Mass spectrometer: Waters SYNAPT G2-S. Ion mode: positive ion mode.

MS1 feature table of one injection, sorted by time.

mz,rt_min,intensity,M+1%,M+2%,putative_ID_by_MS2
377.144,2.21,5.8e4,-,-,
151.112,2.21,2.3e4,-,-,
134.060,2.21,2.0e4,-,-,
263.102,2.21,2.0e4,-,-,
399.126,2.21,7.9e3,-,-,
177.055,2.21,5.8e3,-,-,
348.237,2.21,3.9e3,-,-,
276.126,2.21,3.8e3,-,-,
163.075,2.21,3.2e3,-,-,
106.066,2.21,1.7e3,-,-,
130.050,2.30,1.7e6,5,-,
265.117,2.30,1.2e6,12,1,C13H16N2O4 [M+H]+
248.091,2.30,3.2e5,-,-,
129.066,2.30,2.1e5,-,-,
136.076,2.30,2.1e5,-,-,
247.108,2.30,1.8e5,-,-,
147.077,2.30,1.2e5,-,-,
118.066,2.30,1.0e5,-,-,
219.113,2.30,5.5e4,-,-,
105.034,2.30,4.9e4,-,-,
220.096,2.30,3.6e4,-,-,
330.190,2.30,1.4e4,-,-,
123.044,2.30,1.2e4,-,-,
437.141,2.36,1.1e5,-,-,
243.134,2.36,1.0e5,-,-,C11H19N2O4+
226.107,2.36,4.3e4,-,-,
340.175,2.36,3.5e4,-,-,
203.107,2.36,2.5e4,-,-,
225.123,2.36,1.8e4,-,-,
279.133,2.36,1.7e4,-,-,
199.097,2.36,5.2e3,-,-,
175.111,2.36,4.2e3,-,-,
221.117,2.36,3.5e3,-,-,
229.104,2.36,2.8e3,-,-,
198.113,2.36,2.7e3,-,-,
371.131,2.36,2.2e3,-,-,
130.066,2.44,4.2e4,-,-,
337.053,2.44,3.6e4,-,-,
431.222,2.44,3.1e4,-,-,
283.115,2.44,2.7e4,-,-,
285.131,2.44,1.5e4,-,-,
121.029,2.44,1.3e4,-,-,
149.024,2.44,1.3e4,-,-,
326.197,2.44,1.2e4,19,-,
158.061,2.44,8.3e3,-,-,
223.095,2.44,6.2e3,-,-,
423.125,2.44,4.5e3,-,-,
241.097,2.44,4.3e3,-,-,
385.110,2.44,3.8e3,-,-,
165.091,2.44,3.1e3,-,-,
255.123,2.44,2.9e3,-,-,
425.179,2.44,2.7e3,-,-,
204.065,2.44,2.6e3,-,-,
355.100,2.44,2.1e3,-,-,
183.101,2.44,2.1e3,-,-,
547.199,2.44,2.1e3,-,-,
209.079,2.44,1.9e3,-,-,
137.096,2.44,1.6e3,-,-,
302.197,2.50,1.1e5,15,-,
451.121,2.50,3.8e4,-,-,
335.074,2.50,1.5e4,-,-,
316.212,2.50,1.0e4,-,-,
411.128,2.50,5.4e3,-,-,
281.101,2.50,4.5e3,-,-,
309.132,2.50,3.8e3,-,-,
292.158,2.50,3.2e3,-,-,
453.134,2.50,3.0e3,-,-,
265.104,2.50,2.0e3,-,-,
239.090,2.56,5.1e4,-,-,
146.061,2.56,4.6e4,-,-,
225.111,2.56,2.9e4,-,-,
269.136,2.56,8.0e3,-,-,
397.111,2.56,6.5e3,-,-,
342.192,2.56,6.0e3,-,-,
381.116,2.56,3.8e3,-,-,
195.064,2.56,3.7e3,-,-,
221.079,2.56,3.0e3,-,-,
253.106,2.56,2.3e3,-,-,
263.090,2.56,1.7e3,-,-,
260.186,2.64,2.2e4,-,-,
328.212,2.64,1.7e4,17,-,
211.144,2.64,1.5e4,-,-,
266.102,2.64,1.1e4,19,-,
241.105,2.64,5.2e3,-,-,
373.147,2.64,3.5e3,-,-,
374.085,2.70,9.0e4,-,-,
130.066,2.70,8.6e4,9,-,
176.071,2.70,4.4e4,-,-,C10H10NO2+
330.227,2.70,1.1e4,18,-,
297.145,2.70,8.7e3,-,-,
121.029,2.78,9.7e5,-,-,
139.039,2.78,3.2e4,-,-,
232.986,2.78,3.0e4,9,-,
285.115,2.78,1.5e4,-,-,
134.060,2.78,1.1e4,-,-,
442.981,2.78,1.0e4,-,-,
109.065,2.78,8.8e3,-,-,
652.977,2.78,5.0e3,-,-,
344.207,2.84,1.6e5,17,-,
153.055,2.84,2.6e4,-,-,
397.110,2.84,1.8e4,18,-,
221.079,2.84,7.6e3,-,-,
157.102,2.84,6.3e3,-,-,
239.126,2.84,3.4e3,-,-,
121.102,2.84,2.1e3,-,-,
279.131,2.92,5.5e5,-,-,
257.149,2.92,5.2e5,-,-,C12H21N2O4+
240.123,2.92,5.7e4,-,-,
130.050,2.92,4.8e4,-,-,
305.110,2.92,4.7e4,-,-,
316.211,2.92,3.2e4,-,-,
147.077,2.92,2.2e4,-,-,
129.067,2.92,1.7e4,-,-,
111.081,2.92,8.5e3,-,-,
137.060,2.92,8.3e3,-,-,
266.102,2.92,5.0e3,-,-,
315.124,2.92,2.3e3,-,-,
181.086,2.92,2.2e3,-,-,
293.147,2.92,1.9e3,-,-,
302.142,2.98,2.7e4,-,-,
399.125,2.98,1.2e4,17,-,
207.101,2.98,1.2e4,-,-,
483.146,2.98,1.1e4,22,-,
197.080,2.98,5.8e3,-,-,
287.100,2.98,5.1e3,-,-,
413.142,2.98,4.9e3,-,-,
227.125,2.98,4.2e3,-,-,
307.115,2.98,4.1e3,-,-,
189.091,2.98,3.9e3,-,-,
253.105,2.98,3.5e3,-,-,
161.096,2.98,3.4e3,-,-,
307.096,2.98,3.2e3,-,-,
147.080,2.98,2.3e3,-,-,
433.235,3.04,9.7e4,-,-,
239.088,3.04,2.4e4,-,-,
123.081,3.04,8.7e3,-,-,
463.156,3.04,7.1e3,-,-,
265.104,3.04,5.3e3,-,-,
547.198,3.04,4.7e3,-,-,
209.078,3.04,4.2e3,-,-,
151.075,3.04,3.6e3,-,-,
339.177,3.04,3.4e3,-,-,
275.126,3.04,3.3e3,-,-,
467.151,3.04,3.2e3,-,-,
469.166,3.04,2.7e3,-,-,
253.142,3.04,2.2e3,-,-,
247.093,3.04,1.9e3,-,-,
229.121,3.04,1.8e3,-,-,
235.133,3.04,1.6e3,-,-,
385.146,3.12,1.1e4,19,-,
383.130,3.12,9.3e3,-,-,
203.107,3.12,9.2e3,-,-,
223.094,3.12,7.7e3,-,-,
157.101,3.12,5.9e3,-,-,
209.115,3.12,4.9e3,-,-,
166.087,3.12,4.7e3,-,-,
284.185,3.18,8.6e4,-,-,
387.161,3.18,4.2e4,18,-,C16H28NaO9+
311.147,3.18,1.2e4,20,-,
225.110,3.18,8.0e3,-,-,
293.137,3.18,6.6e3,-,-,
120.081,3.18,4.2e3,-,-,
407.129,3.18,3.7e3,-,-,
175.112,3.18,3.3e3,-,-,
409.145,3.18,2.9e3,-,-,
133.101,3.18,2.5e3,-,-,
211.131,3.18,2.1e3,-,-,
229.115,3.32,3.4e3,-,-,
403.135,3.40,9.0e3,-,-,
423.160,3.40,3.2e3,-,-,
367.135,3.40,2.8e3,-,-,
287.146,3.40,2.6e3,-,-,
409.218,3.40,1.8e3,-,-,
221.078,3.46,2.4e4,-,-,
181.086,3.46,1.9e4,-,-,
435.127,3.46,1.6e4,20,-,
462.232,3.46,1.5e4,25,-,
135.081,3.46,1.0e4,-,-,
269.135,3.46,4.8e3,-,-,
271.165,3.46,4.5e3,-,-,
316.211,3.46,4.2e3,20,-,
163.076,3.46,3.6e3,-,-,
309.130,3.46,3.3e3,-,-,
371.166,3.52,1.4e4,15,-,
209.116,3.52,8.6e3,-,-,
130.050,3.52,5.5e3,-,-,
129.067,3.52,4.0e3,-,-,
195.136,3.52,3.2e3,-,-,
277.142,3.52,2.6e3,-,-,
303.129,3.52,2.3e3,-,-,
443.152,3.52,2.0e3,-,-,
163.112,3.52,1.6e3,-,-,
115.055,3.60,1.5e4,-,-,
547.198,3.60,7.1e3,-,-,
407.165,3.60,3.6e3,-,-,
394.196,3.60,2.4e3,-,-,
471.219,3.60,2.3e3,-,-,
483.145,3.66,5.2e4,21,-,
267.121,3.66,1.9e4,-,-,
307.114,3.66,6.2e3,-,-,
207.101,3.66,6.2e3,-,-,
193.062,3.66,6.0e3,-,-,
249.111,3.66,4.1e3,-,-,
401.141,3.66,2.9e3,-,-,
231.101,3.66,2.8e3,-,-,
130.065,3.66,2.4e3,-,-,
363.143,3.74,3.1e4,17,-,
481.130,3.74,1.7e4,-,-,
473.198,3.74,5.7e3,-,-,
165.054,3.74,4.6e3,-,-,
387.160,3.74,4.4e3,-,-,
223.096,3.74,4.2e3,-,-,
377.089,3.74,2.4e3,-,-,
327.121,3.74,1.7e3,-,-,
369.151,3.80,1.4e5,16,3,
193.120,3.80,4.2e4,-,-,
153.128,3.80,1.1e4,-,-,
233.117,3.80,9.2e3,-,-,
251.126,3.80,6.2e3,-,-,
400.081,3.80,5.7e3,38,-,
391.133,3.80,5.4e3,-,-,
137.060,3.80,4.2e3,-,-,
263.088,3.80,3.4e3,-,-,
199.022,3.80,3.2e3,-,-,
189.091,3.80,3.0e3,-,-,
259.094,3.80,2.7e3,-,-,
135.117,3.80,2.7e3,-,-,
327.131,3.80,2.4e3,-,-,
313.163,3.80,2.2e3,-,-,
497.125,3.80,2.1e3,-,-,
421.145,3.88,5.9e5,18,3,
245.114,3.88,1.1e5,-,-,
159.117,3.88,1.1e5,12,-,C12H15+
205.122,3.88,9.5e4,-,-,
383.130,3.88,6.1e4,15,-,
163.075,3.88,3.8e4,-,-,C10H11O2+
117.070,3.88,3.5e4,-,-,
416.190,3.88,3.3e4,-,-,C19H30NO9+
381.153,3.88,2.2e4,21,-,
819.301,3.88,9.6e3,-,-,
147.080,3.88,9.0e3,-,-,
317.137,3.88,8.5e3,-,-,
115.054,3.88,7.7e3,-,-,
452.075,3.88,7.5e3,-,-,
131.086,3.88,7.5e3,-,-,
107.049,3.88,7.2e3,-,-,
459.195,3.88,6.8e3,-,-,
299.126,3.88,6.1e3,-,-,
261.080,3.88,6.0e3,-,-,
177.091,3.88,6.0e3,-,-,
326.195,3.88,5.6e3,-,-,
129.070,3.88,5.4e3,-,-,
119.086,3.88,4.7e3,-,-,
512.107,3.88,4.6e3,-,-,
187.112,3.88,4.2e3,-,-,
128.062,3.88,4.0e3,-,-,
281.116,3.88,3.4e3,-,-,
345.132,3.88,3.2e3,-,-,
394.033,3.88,3.1e3,-,-,
219.060,3.88,2.8e3,-,-,
201.127,3.88,2.8e3,-,-,
201.049,3.88,2.5e3,-,-,
105.070,3.88,2.4e3,-,-,
358.221,3.94,1.2e4,-,-,
185.115,3.94,8.0e3,-,-,
443.127,3.94,6.4e3,23,-,
311.146,3.94,5.4e3,-,-,
425.142,3.94,4.1e3,-,-,
277.103,3.94,3.5e3,-,-,
210.054,3.94,3.4e3,-,-,
399.163,3.94,3.2e3,-,-,
833.279,3.94,1.7e3,-,-,
419.099,3.94,1.7e3,-,-,
237.955,3.99,1.6e4,-,-,
423.124,3.99,2.5e3,-,-,
177.127,3.99,2.3e3,-,-,
274.201,4.08,2.0e4,-,-,
265.104,4.08,1.4e4,14,-,
385.146,4.08,1.0e4,-,-,
318.226,4.08,2.9e3,-,-,
395.132,4.13,1.3e5,18,12,
328.211,4.13,8.6e4,-,-,
191.106,4.13,7.7e4,11,-,
847.258,4.13,3.3e4,40,-,
377.121,4.13,1.4e4,23,-,
359.112,4.13,1.0e4,-,-,
226.049,4.13,1.0e4,19,-,
510.164,4.13,8.2e3,-,-,
317.068,4.13,6.8e3,-,-,
333.130,4.13,6.2e3,-,-,
417.113,4.13,5.3e3,-,-,
331.116,4.13,4.7e3,-,-,
221.115,4.13,4.6e3,-,-,
457.106,4.13,4.4e3,-,-,
391.069,4.13,3.3e3,-,-,
349.127,4.13,3.2e3,-,-,
457.203,4.13,2.8e3,-,-,
469.061,4.13,2.5e3,-,-,
139.007,4.13,2.2e3,-,-,
433.079,4.13,1.7e3,-,-,
333.062,4.13,1.7e3,-,-,
430.034,4.13,1.6e3,-,-,
409.146,4.22,4.0e3,19,-,
413.141,4.22,2.6e3,-,-,
431.132,4.22,1.9e3,-,-,
125.096,4.27,2.4e4,-,-,
315.128,4.27,4.6e3,-,-,
107.086,4.27,3.1e3,-,-,
399.161,4.27,3.1e3,-,-,
221.078,4.27,3.0e3,-,-,
265.122,4.27,2.0e3,-,-,
237.043,4.27,1.9e3,-,-,
435.125,4.35,4.4e5,18,3,
293.146,4.35,2.2e5,13,3,
271.165,4.35,1.3e5,-,-,
429.171,4.35,1.0e5,-,-,
259.093,4.35,9.3e4,-,-,
219.101,4.35,8.9e4,12,-,
430.172,4.35,5.7e4,20,-,
421.145,4.35,3.1e4,23,-,
371.166,4.35,3.1e4,17,-,
130.050,4.35,2.9e4,-,-,
254.138,4.35,2.7e4,14,-,
330.226,4.35,2.1e4,21,-,
275.058,4.35,2.1e4,15,-,
145.101,4.35,1.8e4,12,-,
451.095,4.35,1.7e4,20,-,
129.066,4.35,1.5e4,-,-,
147.076,4.35,1.4e4,-,-,
177.127,4.35,1.4e4,-,-,
267.119,4.35,1.2e4,-,-,
163.075,4.35,1.1e4,-,-,
297.144,4.35,1.0e4,-,-,
237.111,4.35,1.0e4,-,-,
173.096,4.35,7.5e3,-,-,
159.117,4.35,7.0e3,-,-,
245.114,4.35,6.9e3,-,-,
466.053,4.35,5.9e3,32,-,
286.201,4.35,5.8e3,24,-,
253.141,4.35,4.7e3,-,-,
473.175,4.35,4.7e3,-,-,
253.154,4.35,4.6e3,-,-,
354.226,4.35,4.4e3,-,-,
195.137,4.35,4.4e3,-,-,
107.049,4.35,3.5e3,-,-,
119.086,4.35,3.2e3,-,-,
507.080,4.35,2.7e3,-,-,
223.131,4.35,2.5e3,-,-,
526.084,4.35,2.2e3,-,-,
155.085,4.35,1.8e3,-,-,
291.031,4.35,1.7e3,-,-,
328.211,4.47,1.7e4,-,-,
301.162,4.47,1.9e3,-,-,
303.131,4.55,1.6e4,-,-,
139.988,4.55,1.9e3,-,-,
211.133,4.55,1.8e3,-,-,
293.135,4.61,3.0e3,16,-,
457.203,4.61,2.5e3,-,-,
297.167,4.61,2.5e3,-,-,
411.160,4.69,3.0e4,-,-,
330.226,4.69,1.0e4,-,-,
235.130,4.69,8.1e3,-,-,
293.146,4.69,8.1e3,-,-,
271.164,4.69,7.2e3,-,-,
195.137,4.69,3.5e3,-,-,
135.117,4.69,2.9e3,-,-,
433.141,4.69,2.7e3,-,-,
291.120,4.69,2.3e3,-,-,
373.144,4.75,4.0e3,-,-,
125.096,4.75,3.8e3,-,-,
537.228,4.88,1.6e4,-,-,
371.166,4.88,1.2e4,17,-,
165.091,4.88,1.0e4,-,-,
333.130,4.88,6.5e3,-,-,
392.127,4.88,3.3e3,-,-,
361.197,4.88,2.5e3,-,-,
553.195,4.88,1.9e3,-,-,
286.201,4.94,1.8e6,14,-,C15H28NO4+
227.127,4.94,5.5e4,-,-,
370.221,4.94,8.7e3,22,-,
421.145,4.94,7.1e3,28,-,
249.109,4.94,6.4e3,-,-,
385.146,4.94,5.8e3,15,-,
308.183,4.94,4.7e3,-,-,
144.102,4.94,3.0e3,-,-,
267.120,5.02,1.4e5,10,-,
209.116,5.02,1.2e4,-,-,
283.084,5.02,1.1e4,-,-,
298.049,5.02,5.3e3,-,-,
289.102,5.02,5.0e3,-,-,
149.096,5.02,2.8e3,-,-,
131.086,5.02,2.3e3,-,-,
121.101,5.02,2.2e3,-,-,
330.227,5.08,1.8e4,-,-,
226.143,5.08,7.8e3,-,-,
429.171,5.16,4.2e3,-,-,
159.957,5.16,2.4e3,-,-,
149.023,5.16,1.7e3,-,-,
113.964,5.22,3.7e3,-,-,
407.129,5.22,3.2e3,20,-,
